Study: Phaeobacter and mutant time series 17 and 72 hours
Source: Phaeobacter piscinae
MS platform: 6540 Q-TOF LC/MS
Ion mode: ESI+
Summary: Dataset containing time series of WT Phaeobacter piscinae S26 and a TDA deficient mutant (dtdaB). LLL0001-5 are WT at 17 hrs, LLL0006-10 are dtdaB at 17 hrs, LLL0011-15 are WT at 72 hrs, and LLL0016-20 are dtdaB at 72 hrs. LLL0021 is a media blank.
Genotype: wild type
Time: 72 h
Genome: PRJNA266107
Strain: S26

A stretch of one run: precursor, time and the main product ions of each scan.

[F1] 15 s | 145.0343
43.0171 3
55.9348 5
57.0333 3
59.9404 10
62.9821 100
72.9371 2
104.0081 62

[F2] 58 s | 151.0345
66.0191 53
68.9817 38
110.0090 100

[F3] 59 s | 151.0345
66.0190 41
68.9815 40
110.0090 100

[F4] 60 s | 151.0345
66.0189 59
68.9815 40
109.9631 2
110.0089 100

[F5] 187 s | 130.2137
41.0383 7
43.0539 49
57.0700 100
71.0858 55

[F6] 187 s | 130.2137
41.0383 100
43.0536 49
55.0541 3
57.0698 3

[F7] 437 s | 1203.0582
522.5952 22
523.5969 1
1196.0457 1
1203.0594 100

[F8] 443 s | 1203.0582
91.0904 1
522.5959 32
523.5970 2
1203.0625 100

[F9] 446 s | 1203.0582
522.5960 72
523.6060 2
1203.0573 100

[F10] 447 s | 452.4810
452.4561 23
452.4812 100
452.6543 1
452.9260 1

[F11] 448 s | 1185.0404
522.4913 1
522.5964 26
523.5999 2
1185.0433 100

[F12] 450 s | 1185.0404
522.5972 30
523.6008 2
1185.0458 100

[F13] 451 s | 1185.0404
522.5970 30
523.5993 2
1185.0448 100

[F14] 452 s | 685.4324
584.8503 2
685.4317 100

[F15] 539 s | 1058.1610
522.5977 100
523.6013 8
536.5709 2
1058.1646 46

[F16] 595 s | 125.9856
40.9692 59
55.9345 4
57.9346 4
68.9817 4
84.9346 15
84.9599 100
97.9686 6
